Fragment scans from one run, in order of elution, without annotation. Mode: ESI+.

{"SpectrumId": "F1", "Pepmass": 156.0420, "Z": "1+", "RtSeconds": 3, "masses": [72.938, 73.938, 74.097, 90.948, 108.959, 113.964, 114.948, 114.966, 115.964, 130.063, 131.974, 132.977, 133.974, 156.042], "heights": [53, 4, 15, 23, 8, 81, 4, 7, 11, 11, 51, 4, 4, 100]}

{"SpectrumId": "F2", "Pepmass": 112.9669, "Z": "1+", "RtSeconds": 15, "masses": [56.966, 70.980, 71.941, 72.938, 88.991, 89.951, 90.948, 102.022, 107.001, 112.967], "heights": [4, 4, 100, 8, 9, 15, 4, 19, 34, 8]}

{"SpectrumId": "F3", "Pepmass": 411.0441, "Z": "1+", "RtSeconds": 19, "masses": [98.976, 143.002, 158.997, 161.012, 177.007, 185.030, 203.023, 205.002, 223.012, 245.051, 248.992, 267.002, 291.002, 309.013], "heights": [25, 32, 18, 51, 21, 19, 24, 45, 27, 100, 41, 35, 71, 30]}

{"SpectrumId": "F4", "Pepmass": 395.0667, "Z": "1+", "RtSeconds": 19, "masses": [143.019, 145.035, 159.051, 161.030, 169.034, 181.035, 187.045, 189.024, 199.045, 213.024, 231.035, 275.025, 287.024, 293.035], "heights": [15, 20, 19, 14, 83, 24, 92, 20, 28, 20, 39, 100, 44, 27]}

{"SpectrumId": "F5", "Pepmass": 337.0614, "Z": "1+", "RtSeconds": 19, "masses": [70.066, 145.035, 155.019, 157.034, 171.013, 173.030, 185.030, 189.025, 199.009, 217.019, 218.021, 229.019, 235.030, 247.029], "heights": [9, 22, 13, 17, 11, 27, 7, 11, 7, 100, 9, 36, 39, 14]}

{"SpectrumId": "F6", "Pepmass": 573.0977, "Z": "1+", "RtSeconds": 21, "masses": [158.997, 170.997, 177.007, 189.007, 201.007, 205.002, 219.018, 237.028, 243.017, 261.028, 279.039, 291.002, 291.038, 321.049], "heights": [17, 23, 17, 32, 39, 19, 37, 22, 22, 100, 48, 37, 16, 30]}

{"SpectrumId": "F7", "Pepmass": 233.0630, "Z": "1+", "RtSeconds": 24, "masses": [70.066, 85.029, 87.044, 116.071, 146.081, 155.046, 158.997, 191.039, 200.044, 201.036, 202.072, 212.123, 219.016, 233.063], "heights": [7, 7, 10, 7, 7, 7, 7, 14, 10, 8, 8, 6, 9, 100]}

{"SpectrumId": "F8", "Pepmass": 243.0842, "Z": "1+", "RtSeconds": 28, "masses": [55.049, 70.066, 81.952, 84.960, 87.044, 90.948, 102.971, 152.830, 155.070, 181.050, 207.911, 243.084], "heights": [5, 6, 6, 12, 8, 5, 7, 7, 11, 8, 7, 100]}

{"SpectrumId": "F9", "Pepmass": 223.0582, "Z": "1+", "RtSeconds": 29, "masses": [87.045, 136.075, 138.055, 194.082, 199.996, 223.058], "heights": [12, 6, 8, 6, 8, 100]}

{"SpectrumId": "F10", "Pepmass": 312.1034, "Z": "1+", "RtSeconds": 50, "masses": [107.050, 291.107, 312.103], "heights": [99, 20, 100]}

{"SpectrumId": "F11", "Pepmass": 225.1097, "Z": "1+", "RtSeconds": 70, "masses": [151.039, 168.053, 177.061, 225.110], "heights": [54, 10, 8, 100]}

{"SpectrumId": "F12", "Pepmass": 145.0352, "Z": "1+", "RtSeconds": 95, "masses": [84.960, 97.008, 99.044, 102.971, 117.070, 121.966, 122.019, 145.035], "heights": [15, 8, 5, 5, 14, 4, 100, 4]}

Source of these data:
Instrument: Q Exactive
Sample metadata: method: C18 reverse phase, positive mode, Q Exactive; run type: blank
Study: ONR Primary - Stool and Plasma
Tags: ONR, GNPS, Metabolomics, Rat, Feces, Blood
